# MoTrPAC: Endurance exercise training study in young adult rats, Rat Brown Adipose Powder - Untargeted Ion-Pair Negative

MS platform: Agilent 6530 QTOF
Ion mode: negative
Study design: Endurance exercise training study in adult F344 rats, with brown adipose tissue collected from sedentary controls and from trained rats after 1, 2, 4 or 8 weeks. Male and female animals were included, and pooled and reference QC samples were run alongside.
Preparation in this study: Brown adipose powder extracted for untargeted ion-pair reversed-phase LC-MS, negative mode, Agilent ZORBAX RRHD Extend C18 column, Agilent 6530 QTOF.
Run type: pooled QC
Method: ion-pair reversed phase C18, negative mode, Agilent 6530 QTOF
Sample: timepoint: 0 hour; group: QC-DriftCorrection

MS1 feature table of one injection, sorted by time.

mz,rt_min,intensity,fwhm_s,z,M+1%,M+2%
406.317,6.44,3.4e3,11,1,34,-
419.048,6.46,9.6e3,6,1,17,-
234.976,6.46,8.7e3,18,-,-,-
483.049,6.46,5.5e3,8,-,-,-
346.991,6.46,4.1e3,7,-,-,-
531.062,6.46,2.5e3,5,-,-,-
425.067,6.46,2.3e3,5,-,-,-
437.021,6.46,2.2e3,6,-,-,-
501.052,6.46,2.2e3,6,-,-,-
389.038,6.47,5.3e3,7,-,-,-
359.027,6.47,5.2e3,8,-,-,-
314.980,6.47,3.3e3,8,-,-,-
441.030,6.47,3.2e3,6,-,-,-
320.998,6.47,2.5e3,6,-,-,-
471.042,6.47,2.2e3,6,-,-,-
247.014,6.49,7.8e3,9,1,16,-
329.017,6.49,7.3e3,8,-,-,-
171.027,6.49,4.3e3,8,-,-,-
426.994,6.49,3.9e3,7,-,-,-
236.971,6.49,3.8e3,18,-,-,-
411.021,6.49,3.7e3,8,-,-,-
336.963,6.49,3.4e3,8,-,-,-
399.065,6.49,3.1e3,5,-,-,-
433.008,6.49,2.5e3,5,-,-,-
444.963,6.49,2.5e3,4,-,-,-
418.964,6.49,2.3e3,6,-,-,-
287.052,6.51,1.1e4,6,1,15,-
111.020,6.51,8.8e3,5,-,-,-
204.966,6.51,4.1e3,9,-,-,-
368.971,6.51,3.5e3,8,-,-,-
411.018,6.51,3.3e3,11,-,-,-
428.995,6.51,2.6e3,12,-,-,-
386.976,6.52,3.3e3,6,-,-,-
286.969,6.52,3.0e3,7,-,-,-
306.952,6.52,2.9e3,10,-,-,-
328.938,6.52,2.5e3,7,-,-,-
288.965,6.52,2.2e3,7,-,-,-
229.012,6.54,6.5e3,7,-,-,-
388.956,6.54,4.3e3,10,-,-,-
374.992,6.54,3.9e3,17,-,-,-
340.994,6.54,3.7e3,12,-,-,-
311.015,6.54,2.8e3,8,-,-,-
408.991,6.54,2.7e3,11,-,-,-
99.926,6.54,2.5e3,14,-,-,-
312.969,6.54,2.4e3,6,-,-,-
392.967,6.54,2.2e3,16,-,-,-
299.006,6.56,7.4e3,15,-,-,-
276.941,6.56,5.7e3,13,-,-,-
436.944,6.56,4.1e3,9,-,-,-
282.958,6.56,3.5e3,13,-,-,-
511.023,6.56,3.2e3,10,-,-,-
401.046,6.56,3.1e3,6,-,-,-
498.939,6.56,3.0e3,14,-,-,-
236.947,6.56,2.8e3,12,-,-,-
266.959,6.56,2.5e3,14,-,-,-
484.976,6.56,2.4e3,10,-,-,-
444.959,6.56,2.4e3,5,-,-,-
302.987,6.56,2.2e3,9,-,-,-
489.042,6.57,9.5e3,7,1,15,-
571.044,6.57,5.2e3,6,-,-,-
363.010,6.57,4.6e3,11,-,-,-
490.993,6.57,4.3e3,10,-,-,-
476.958,6.57,4.2e3,11,-,-,-
555.086,6.57,3.7e3,7,-,-,-
579.072,6.57,3.3e3,5,-,-,-
469.005,6.57,3.0e3,10,-,-,-
506.963,6.57,2.8e3,6,-,-,-
393.018,6.57,2.8e3,7,-,-,-
242.966,6.57,2.7e3,8,-,-,-
194.940,6.57,2.6e3,11,-,-,-
378.981,6.59,1.2e4,10,-,-,-
356.998,6.59,1.2e4,10,-,-,-
341.025,6.59,1.1e4,13,1,14,-
801.063,6.59,9.4e3,5,1,36,-
281.005,6.59,9.2e3,7,-,-,-
639.010,6.59,6.7e3,8,1,23,23
316.980,6.59,6.5e3,18,-,-,-
438.994,6.59,5.5e3,11,-,-,-
200.955,6.59,5.2e3,9,-,-,-
190.973,6.59,4.6e3,7,-,-,-
645.028,6.59,3.9e3,5,-,-,-
831.075,6.59,3.3e3,6,-,-,-
1083.073,6.59,3.1e3,8,-,-,-
385.001,6.59,3.1e3,6,-,-,-
262.994,6.59,3.0e3,6,-,-,-
412.954,6.59,2.8e3,7,-,-,-
669.015,6.59,2.7e3,8,-,-,-
377.055,6.59,2.7e3,5,-,-,-
611.144,6.59,2.6e3,22,-,-,-
1105.056,6.59,2.6e3,5,-,-,-
682.975,6.59,2.4e3,6,-,-,-
853.056,6.59,2.4e3,5,-,-,-
927.040,6.59,2.3e3,5,-,-,-
1040.977,6.59,2.2e3,7,-,-,-
547.054,6.61,1.0e4,6,-,-,-
823.046,6.61,8.0e3,6,1,26,-
660.993,6.61,7.6e3,7,1,17,-
283.068,6.61,7.1e3,7,-,-,-
543.097,6.61,5.4e3,6,-,-,-
807.083,6.61,5.1e3,5,-,-,-
381.036,6.61,4.9e3,8,-,-,-
921.021,6.61,4.6e3,6,-,-,-
758.969,6.61,4.0e3,8,-,-,-
943.007,6.61,3.9e3,6,-,-,-
780.953,6.61,3.9e3,7,-,-,-
364.968,6.61,3.8e3,8,-,-,-
767.104,6.61,3.6e3,5,-,-,-
667.010,6.61,3.6e3,9,-,-,-
557.004,6.61,3.5e3,8,-,-,-
598.990,6.61,3.2e3,6,-,-,-
829.066,6.61,3.1e3,6,-,-,-
196.896,6.61,2.9e3,10,-,-,-
1061.087,6.61,2.8e3,4,-,-,-
225.065,6.61,2.7e3,5,-,-,-
394.954,6.61,2.7e3,8,-,-,-
936.987,6.61,2.5e3,6,-,-,-
783.070,6.61,2.2e3,4,-,-,-
817.025,6.61,2.2e3,7,-,-,-
429.154,6.62,7.7e3,5,-,-,-
501.061,6.62,5.0e3,6,-,-,-
315.096,6.62,4.0e3,6,-,-,-
605.049,6.62,3.6e3,6,-,-,-
318.976,6.62,3.6e3,14,-,-,-
391.082,6.62,2.9e3,6,-,-,-
431.150,6.62,2.8e3,4,-,-,-
301.055,6.62,2.8e3,10,-,-,-
507.075,6.62,2.5e3,6,-,-,-
116.051,6.62,2.4e3,5,-,-,-
515.106,6.62,2.4e3,4,-,-,-
949.026,6.62,2.4e3,4,-,-,-
711.166,6.62,2.4e3,4,-,-,-
761.089,6.62,2.2e3,4,-,-,-
361.072,6.64,1.2e4,7,1,22,30
509.085,6.64,9.5e3,6,1,18,-
443.074,6.64,8.3e3,8,-,-,-
407.173,6.64,5.5e3,5,-,-,-
531.071,6.64,5.2e3,4,-,-,-
323.042,6.64,5.0e3,7,-,-,-
367.089,6.64,4.4e3,6,-,-,-
379.044,6.64,4.3e3,8,-,-,-
346.297,6.64,4.3e3,18,-,-,-
287.080,6.64,4.0e3,6,-,-,-
399.026,6.64,3.9e3,6,-,-,-
445.010,6.64,3.6e3,11,-,-,-
561.074,6.64,3.3e3,5,-,-,-
423.025,6.64,3.1e3,15,-,-,-
505.140,6.64,3.1e3,5,-,-,-
460.978,6.64,2.9e3,10,-,-,-
445.068,6.64,2.8e3,5,-,-,-
421.012,6.64,2.7e3,5,-,-,-
449.091,6.64,2.4e3,7,-,-,-
307.069,6.64,2.3e3,4,-,-,-
115.921,6.64,2.3e3,15,-,-,-
427.026,6.64,2.2e3,4,-,-,-
130.944,6.66,1.1e4,12,-,-,-
59.015,6.66,6.8e3,16,-,-,-
141.017,6.66,6.6e3,13,-,-,-
271.037,6.66,6.5e3,5,-,-,-
381.009,6.66,5.8e3,14,-,-,-
132.924,6.66,5.3e3,13,-,-,-
398.981,6.66,4.6e3,14,-,-,-
461.045,6.66,3.6e3,9,-,-,-
146.983,6.66,3.0e3,13,-,-,-
92.929,6.66,3.0e3,7,-,-,-
583.060,6.66,2.7e3,6,-,-,-
436.939,6.66,2.4e3,10,-,-,-
516.955,6.66,2.2e3,4,-,-,-
385.050,6.67,4.5e3,5,-,-,-
505.000,6.67,3.6e3,10,-,-,-
480.986,6.67,2.5e3,14,-,-,-
346.054,6.67,2.5e3,22,-,-,-
350.978,6.69,1.2e4,10,-,-,-
421.069,6.69,7.5e3,4,-,-,-
550.995,6.69,7.0e3,5,-,-,-
290.966,6.69,6.5e3,4,-,-,-
283.020,6.69,5.5e3,5,-,-,-
335.013,6.69,3.1e3,10,-,-,-
514.984,6.69,2.5e3,11,-,-,-
310.926,6.69,2.4e3,7,-,-,-
100.934,6.69,2.2e3,17,-,-,-
274.992,6.71,7.1e3,5,-,-,-
713.048,6.71,6.2e3,5,-,-,-
647.014,6.71,5.3e3,4,-,-,-
907.044,6.71,4.1e3,4,-,-,-
834.996,6.71,3.8e3,7,-,-,-
401.024,6.71,3.8e3,13,-,-,-
529.005,6.71,3.5e3,4,-,-,-
1028.989,6.71,3.0e3,3,-,-,-
723.009,6.71,2.4e3,6,-,-,-
1044.960,6.71,2.4e3,3,-,-,-
470.997,6.71,2.3e3,7,-,-,-
386.985,6.72,1.2e4,9,-,-,-
253.010,6.72,1.1e4,9,-,-,-
268.978,6.72,1.0e4,9,-,-,-
819.027,6.72,8.7e3,6,1,25,-
328.997,6.72,7.0e3,9,-,-,-
656.973,6.72,5.3e3,9,-,-,-
1007.008,6.72,4.7e3,6,-,-,-
1022.982,6.72,4.4e3,8,1,34,56
940.974,6.72,4.4e3,8,1,30,-
